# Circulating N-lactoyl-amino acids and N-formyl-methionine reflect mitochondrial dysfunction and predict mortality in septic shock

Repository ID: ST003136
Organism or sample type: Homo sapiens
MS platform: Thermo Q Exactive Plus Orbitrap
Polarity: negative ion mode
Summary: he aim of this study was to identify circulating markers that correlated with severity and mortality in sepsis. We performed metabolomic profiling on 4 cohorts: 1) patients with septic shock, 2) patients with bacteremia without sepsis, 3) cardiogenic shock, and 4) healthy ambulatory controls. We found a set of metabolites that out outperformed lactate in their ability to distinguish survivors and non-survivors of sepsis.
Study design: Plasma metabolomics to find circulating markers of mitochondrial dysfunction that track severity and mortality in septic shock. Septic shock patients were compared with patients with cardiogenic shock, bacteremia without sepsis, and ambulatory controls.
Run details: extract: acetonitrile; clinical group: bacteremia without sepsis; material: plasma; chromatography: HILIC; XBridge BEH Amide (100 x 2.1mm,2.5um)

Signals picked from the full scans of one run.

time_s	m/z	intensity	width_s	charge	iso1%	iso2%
393	382.869	1.2e5	6	-	-	-
393	180.942	1.2e5	5	-	-	-
393	424.880	1.0e5	6	-	-	-
393	202.941	9.5e4	5	-	-	-
393	632.205	9.0e4	5	-	-	-
393	140.959	8.5e4	6	-	-	-
393	224.906	7.4e4	7	-	-	-
393	114.934	6.2e4	11	-	-	-
393	566.811	6.0e4	5	-	-	-
393	464.872	5.5e4	6	-	-	-
393	180.959	5.5e4	5	-	-	-
393	95.952	4.6e4	5	-	-	-
393	134.916	4.5e4	6	-	-	-
393	161.948	4.1e4	5	-	-	-
393	506.882	3.9e4	5	-	-	-
393	406.830	3.1e4	6	-	-	-
393	130.041	3.0e4	14	-	-	-
393	298.922	2.9e4	7	-	-	-
393	100.946	2.8e4	11	-	-	-
394	117.929	1.1e5	19	-	-	-
394	115.040	9.1e4	23	-	-	-
394	92.026	8.8e4	22	-	-	-
394	237.871	5.5e4	10	-	-	-
394	162.893	3.5e4	10	-	-	-
394	157.087	3.1e4	14	-	-	-
394	236.871	2.9e4	5	-	-	-
394	196.903	2.5e4	9	-	-	-
396	94.981	6.4e5	17	-	-	-
396	194.906	5.1e5	16	-	-	-
396	140.962	1.3e5	6	-	-	-
396	404.944	9.6e4	9	-	-	-
396	195.906	9.4e4	10	-	-	-
396	470.916	7.9e4	9	-	-	-
396	428.905	6.9e4	7	-	-	-
396	99.926	4.6e4	11	-	-	-
396	355.088	4.1e4	9	-	-	-
396	236.953	3.9e4	15	-	-	-
396	264.899	3.5e4	7	-	-	-
397	107.045	3.5e5	5	-	-	-
397	286.974	2.9e5	5	-	-	-
397	154.947	1.8e5	16	-	-	-
397	173.957	1.2e5	15	-	-	-
397	167.021	1.0e5	21	-	-	-
397	82.954	8.6e4	22	-	-	-
397	174.955	8.3e4	11	-	-	-
397	147.041	7.1e4	7	-	-	-
397	98.949	6.3e4	18	-	-	-
397	132.020	5.0e4	18	-	-	-
397	114.980	4.0e4	17	-	-	-
397	84.951	3.6e4	15	-	-	-
399	88.040	2.6e5	7	-	-	-
399	373.010	1.3e5	4	-	-	-
399	166.015	9.4e4	4	-	-	-
401	347.003	6.7e5	28	1	35	42
401	935.194	3.1e5	6	-	-	-
401	74.025	1.3e5	30	-	-	-
402	159.114	8.6e5	6	-	-	-
402	145.540	6.3e5	6	-	-	-
402	143.082	5.8e5	6	-	-	-
402	86.025	4.2e5	5	-	-	-
402	86.024	1.7e5	14	-	-	-
402	201.088	1.3e5	8	-	-	-
403	496.045	8.2e5	3	-	-	-
403	82.259	6.6e5	6	-	-	-
403	77.298	6.5e5	5	-	-	-
403	203.104	6.0e5	6	-	-	-
403	157.098	5.8e5	5	-	-	-
403	215.067	5.5e5	5	-	-	-
403	73.232	5.3e5	3	-	-	-
403	337.021	5.3e5	6	-	-	-
403	169.977	5.3e5	6	-	-	-
403	663.062	5.0e5	3	-	-	-
403	233.078	4.6e5	6	-	-	-
403	292.101	4.5e5	6	-	-	-
403	244.001	4.4e5	5	-	-	-
403	625.114	4.2e5	5	-	-	-
403	168.006	4.1e5	5	-	-	-
403	114.056	4.1e5	6	-	-	-
403	284.033	4.0e5	6	-	-	-
403	426.998	3.1e5	6	-	-	-
403	366.986	2.6e5	12	-	-	-
403	87.032	2.4e5	6	-	-	-
403	123.545	2.4e5	5	-	-	-
403	73.023	2.3e5	6	-	-	-
403	174.041	2.2e5	6	-	-	-
403	229.083	2.0e5	8	-	-	-
403	87.045	1.9e5	297	-	-	-
403	973.138	1.8e5	8	-	-	-
403	157.123	1.8e5	7	-	-	-
403	355.006	1.7e5	7	-	-	-
403	101.048	1.7e5	5	-	-	-
403	203.068	1.4e5	8	-	-	-
403	112.040	1.2e5	7	-	-	-
403	71.156	1.1e5	7	-	-	-
404	369.060	5.5e5	8	-	-	-
404	670.059	2.6e5	3	-	-	-
404	115.076	1.2e5	249	-	-	-
404	100.041	9.8e4	7	-	-	-
406	290.923	3.6e5	8	-	-	-
406	397.080	3.1e5	9	-	-	-
406	348.105	1.9e5	3	-	-	-
406	122.022	1.5e5	12	-	-	-
406	149.009	1.1e5	12	-	-	-
406	283.264	8.0e4	185	-	-	-
406	396.083	7.6e4	5	-	-	-
407	205.035	5.1e5	14	1	9	-
407	391.009	3.1e5	10	1	19	-
407	665.085	2.4e5	9	1	22	-
407	314.055	1.5e5	9	-	-	-
407	434.019	8.1e4	14	-	-	-
407	411.033	5.8e4	11	-	-	-
407	957.174	5.6e4	7	-	-	-
407	114.936	5.6e4	12	-	-	-
409	307.078	6.5e5	7	-	-	-
409	111.009	4.8e5	3	-	-	-
409	331.079	1.9e5	5	-	-	-
409	703.032	1.6e5	13	-	-	-
409	627.138	1.2e5	7	-	-	-
409	141.012	1.1e5	10	-	-	-
409	695.049	4.1e4	8	-	-	-
409	242.985	3.4e4	122	-	-	-
410	73.030	5.5e5	21	-	-	-
410	191.009	8.2e4	8	-	-	-
410	141.011	8.0e4	12	-	-	-
410	145.014	6.4e4	70	-	-	-
410	336.051	5.1e4	20	-	-	-
410	538.015	5.1e4	8	-	-	-
410	527.024	5.0e4	9	-	-	-
410	181.045	4.2e4	8	-	-	-
410	112.937	3.7e4	8	-	-	-
410	116.983	3.7e4	11	-	-	-
410	315.070	3.5e4	6	-	-	-
411	433.015	4.5e5	18	-	-	-
411	91.030	2.5e5	7	-	-	-
411	209.030	2.3e5	19	-	-	-
411	255.233	2.2e5	228	1	18	-
411	305.063	1.7e5	5	-	-	-
411	272.071	1.4e5	9	-	-	-
411	515.018	1.1e5	25	-	-	-
411	725.014	1.0e5	11	1	20	-
411	142.996	9.1e4	77	-	-	-
411	221.067	8.4e4	140	-	-	-
411	150.056	6.8e4	150	-	-	-
411	235.046	6.3e4	9	-	-	-
411	530.031	4.7e4	10	-	-	-
411	223.082	4.1e4	88	-	-	-
411	219.051	3.9e4	26	-	-	-
411	141.008	3.6e4	8	-	-	-
411	171.139	3.3e4	311	-	-	-
411	130.041	3.1e4	34	-	-	-
412	133.014	8.6e5	22	-	-	-
412	92.035	8.0e5	489	-	-	-
412	449.153	6.6e5	5	1	17	-
412	173.009	6.0e5	15	1	6	-
412	190.036	2.6e5	18	1	10	-
412	85.030	1.8e5	40	-	-	-
412	687.068	1.4e5	11	-	-	-
412	401.069	1.3e5	8	-	-	-
412	291.245	7.8e4	7	-	-	-
412	407.090	6.0e4	6	-	-	-
412	238.093	5.8e4	323	-	-	-
412	130.087	5.1e4	61	-	-	-
412	555.010	3.5e4	21	-	-	-
412	207.051	2.7e4	18	-	-	-
413	101.025	2.9e5	459	-	-	-
413	709.049	9.0e4	13	-	-	-
413	261.073	6.7e4	13	-	-	-
413	224.073	6.0e4	5	-	-	-
413	649.121	4.6e4	11	-	-	-
413	706.041	4.1e4	11	-	-	-
413	281.249	3.8e4	41	-	-	-
413	280.043	3.6e4	7	-	-	-
413	313.004	3.6e4	16	-	-	-
413	465.991	2.9e4	31	-	-	-
413	158.912	2.7e4	285	-	-	-
413	100.010	2.6e4	64	-	-	-
415	129.019	3.6e5	63	-	-	-
415	87.009	3.0e5	208	-	-	-
415	294.994	1.4e5	10	-	-	-
415	117.016	1.2e5	23	-	-	-
415	473.008	7.4e4	18	-	-	-
415	368.986	7.3e4	25	-	-	-
415	731.031	6.0e4	15	-	-	-
415	300.005	5.7e4	12	-	-	-
415	152.047	4.9e4	70	-	-	-
415	240.007	4.4e4	13	-	-	-
415	293.998	4.2e4	8	-	-	-
415	590.006	3.4e4	5	-	-	-
415	102.038	2.7e4	201	-	-	-
415	86.001	2.5e4	10	-	-	-
416	147.030	4.0e5	94	-	-	-
416	74.025	1.0e5	462	-	-	-
416	122.025	8.7e4	459	-	-	-
416	448.990	8.0e4	44	-	-	-
416	166.015	8.0e4	17	-	-	-
416	236.023	5.1e4	13	-	-	-
416	335.158	5.0e4	5	-	-	-
416	134.018	4.2e4	22	-	-	-
416	158.989	4.1e4	74	-	-	-
416	538.980	3.5e4	18	-	-	-
416	204.033	2.8e4	12	-	-	-
417	293.135	1.1e5	9	-	-	-
417	126.017	9.2e4	226	-	-	-
417	160.025	7.2e4	21	-	-	-
417	247.057	6.0e4	6	-	-	-
417	299.156	5.2e4	11	-	-	-
417	80.012	4.0e4	48	-	-	-
417	213.078	2.8e4	214	-	-	-
418	91.030	2.4e5	253	-	-	-
418	123.902	4.7e4	183	-	-	-
418	365.988	4.3e4	42	-	-	-
419	296.038	3.9e5	17	1	8	8
419	357.029	2.7e5	35	1	13	-
419	439.033	1.3e5	29	1	19	-
419	373.003	6.7e4	38	-	-	-
419	141.023	6.1e4	16	-	-	-
419	521.036	6.1e4	16	-	-	-
419	143.108	6.1e4	290	-	-	-
419	455.007	5.4e4	71	-	-	-
419	175.072	5.1e4	47	-	-	-
419	102.056	3.9e4	170	-	-	-
419	126.905	3.5e4	178	-	-	-
419	310.935	2.9e4	63	-	-	-
419	597.021	2.7e4	16	-	-	-
421	146.046	2.1e5	68	-	-	-
421	200.945	7.8e4	68	-	-	-
421	191.056	5.4e4	118	-	-	-
421	253.032	5.2e4	20	-	-	-
421	530.992	3.3e4	20	-	-	-
421	282.949	3.0e4	57	-	-	-
421	189.088	3.0e4	43	-	-	-
422	315.057	2.6e4	15	-	-	-
423	307.151	1.0e5	9	-	-	-
423	103.004	8.4e4	125	-	-	-
423	116.072	7.5e4	222	-	-	-
423	313.172	5.2e4	11	-	-	-
423	164.978	4.5e4	75	-	-	-
423	105.019	4.4e4	118	-	-	-
423	240.001	4.1e4	28	-	-	-
423	148.033	2.7e4	20	-	-	-
423	408.978	2.7e4	19	-	-	-
424	195.051	6.7e5	115	1	7	-
424	120.012	4.3e5	13	-	-	-
424	260.999	3.2e5	20	1	6	10
424	165.040	2.3e5	139	-	-	-
424	163.025	1.1e5	107	-	-	-
424	118.942	7.0e4	73	-	-	-
424	240.016	5.8e4	14	-	-	-
424	74.007	5.1e4	14	-	-	-
424	382.994	4.3e4	23	-	-	-
424	168.078	3.7e4	57	-	-	-
424	144.030	3.0e4	23	-	-	-
424	425.005	2.7e4	30	-	-	-
424	575.072	2.6e4	8	-	-	-
424	117.997	2.6e4	9	-	-	-
426	151.985	1.0e5	14	-	-	-
426	300.991	9.3e4	22	-	-	-
426	320.062	3.7e4	5	-	-	-
426	273.891	3.0e4	13	-	-	-
427	239.007	2.9e4	13	-	-	-
428	312.823	2.5e4	72	-	-	-
430	202.120	4.3e4	15	-	-	-
431	700.713	7.1e4	12	2	60	-
432	722.709	3.1e5	12	2	72	-
432	733.699	6.8e4	12	2	73	-
432	701.713	6.3e4	12	2	65	-
433	774.701	2.9e4	13	2	67	-
435	775.701	3.3e4	15	2	52	-
439	100.946	5.8e4	63	-	-	-
440	112.015	2.6e4	46	-	-	-
440	147.041	2.5e4	50	-	-	-
444	98.949	1.5e5	73	-	-	-
446	84.951	4.0e4	61	-	-	-
446	213.002	3.2e4	72	-	-	-
448	145.062	3.7e5	92	-	-	-
448	274.141	3.5e4	9	-	-	-
449	286.917	3.1e4	48	-	-	-
449	295.005	2.7e4	70	-	-	-
449	260.125	2.7e4	10	-	-	-
450	114.980	5.3e4	317	-	-	-
450	434.949	2.9e4	65	-	-	-
454	155.066	4.5e4	90	-	-	-
454	204.913	4.2e4	67	-	-	-
454	141.023	3.1e4	32	-	-	-
455	204.971	2.3e5	72	-	-	-
455	201.136	2.1e5	12	1	10	-
455	82.954	1.1e5	68	-	-	-
455	182.989	6.2e4	172	-	-	-
455	368.976	5.3e4	63	-	-	-
455	411.043	3.6e4	137	-	-	-
455	283.139	2.6e4	10	-	-	-
457	182.032	3.5e5	223	-	-	-
457	262.955	1.2e5	68	-	-	-
457	302.948	6.2e4	66	-	-	-
457	180.952	3.7e4	104	-	-	-
458	246.981	3.5e5	72	1	6	-
458	183.016	7.0e4	113	-	-	-
458	344.959	5.3e4	62	-	-	-
458	352.946	4.7e4	67	-	-	-
458	384.951	3.3e4	58	-	-	-
458	278.987	3.0e4	62	-	-	-
458	256.961	2.7e4	104	-	-	-
459	144.976	5.1e4	149	-	-	-
459	116.973	5.0e4	51	-	-	-
462	368.920	2.9e4	63	-	-	-
463	270.943	6.5e4	68	-	-	-
463	162.960	3.0e4	72	-	-	-
465	345.016	8.2e4	68	-	-	-
465	188.939	3.2e4	66	-	-	-
465	215.033	3.0e4	94	-	-	-
466	263.013	1.5e5	73	-	-	-
466	286.974	1.2e5	69	-	-	-
466	220.945	1.2e5	66	-	-	-
466	196.984	5.4e4	271	-	-	-
466	410.988	5.2e4	65	-	-	-
466	446.965	4.0e4	43	-	-	-
469	181.010	6.3e5	289	1	5	-
469	328.985	1.3e5	72	-	-	-
469	380.935	5.1e4	47	-	-	-
469	139.026	4.7e4	104	-	-	-
469	387.027	3.2e4	68	-	-	-
469	112.015	2.9e4	174	-	-	-
469	426.961	2.9e4	51	-	-	-
469	320.914	2.7e4	43	-	-	-
470	167.021	1.4e5	108	-	-	-
471	200.955	5.1e4	274	-	-	-
473	84.009	2.8e4	233	-	-	-
474	360.935	2.6e4	43	-	-	-
475	282.958	2.2e5	47	-	-	-
475	364.961	9.9e4	44	-	-	-
475	298.932	9.4e4	43	-	-	-
475	116.960	3.2e4	196	-	-	-
475	216.919	2.6e4	113	-	-	-
475	462.938	2.6e4	34	-	-	-
482	187.120	4.9e4	14	-	-	-
483	419.114	5.9e4	16	-	-	-
483	397.048	4.5e4	10	-	-	-
483	178.072	2.8e4	209	-	-	-
483	457.070	2.8e4	12	-	-	-
484	255.108	7.7e5	15	1	9	-
484	195.086	2.5e5	14	-	-	-
484	293.063	2.1e5	15	1	9	-
484	305.048	2.0e5	25	-	-	-
484	337.111	1.6e5	15	-	-	-
484	213.086	1.5e5	39	-	-	-
484	271.082	1.3e5	16	-	-	-
484	375.067	1.0e5	14	-	-	-
484	359.093	7.4e4	14	-	-	-
484	327.176	6.8e4	10	-	-	-
484	156.078	5.2e4	12	-	-	-
484	451.201	4.7e4	11	-	-	-
484	231.063	3.7e4	14	-	-	-
484	95.980	3.4e4	245	-	-	-
484	221.031	3.2e4	39	-	-	-
484	391.041	3.1e4	21	-	-	-
484	353.085	3.0e4	12	-	-	-
484	413.023	2.9e4	17	-	-	-
484	201.027	2.8e4	91	-	-	-
484	184.995	2.8e4	28	-	-	-
484	319.027	2.8e4	29	-	-	-
484	441.096	2.7e4	12	-	-	-
485	277.089	2.0e5	15	1	10	-
485	369.198	1.5e5	10	-	-	-
485	174.102	5.9e4	14	-	-	-
485	171.075	5.8e4	24	-	-	-
485	347.216	5.2e4	11	-	-	-
485	178.059	4.4e4	14	-	-	-
485	251.042	4.2e4	34	-	-	-
485	235.079	2.8e4	14	-	-	-
485	146.065	2.8e4	62	-	-	-
485	285.155	2.8e4	10	-	-	-
485	467.175	2.6e4	10	-	-	-
485	489.157	2.5e4	11	-	-	-
487	104.036	6.8e4	78	-	-	-
487	317.083	2.5e4	20	-	-	-
488	155.046	9.7e4	113	-	-	-
488	311.146	3.0e4	9	-	-	-
489	154.062	6.5e5	88	-	-	-
489	107.046	1.2e5	90	-	-	-
489	341.192	9.7e4	11	-	-	-
489	189.125	8.8e4	12	-	-	-
489	230.076	3.4e4	15	-	-	-
489	145.050	3.3e4	117	-	-	-
489	423.196	2.8e4	9	-	-	-
490	293.176	1.6e5	292	-	-	-
490	333.079	1.5e5	10	-	-	-
490	185.091	1.3e5	15	-	-	-
490	241.117	8.0e4	12	-	-	-
490	118.051	5.8e4	80	-	-	-
490	199.106	4.9e4	9	-	-	-
490	349.097	3.6e4	11	-	-	-
490	355.208	3.5e4	7	-	-	-
490	331.100	3.3e4	12	-	-	-
490	309.105	3.0e4	15	-	-	-
490	361.111	2.6e4	12	-	-	-
492	319.064	4.9e5	15	1	9	7
492	299.170	7.4e4	16	-	-	-
492	313.089	5.9e4	11	-	-	-
492	279.073	5.7e4	11	-	-	-
492	347.060	5.7e4	19	-	-	-
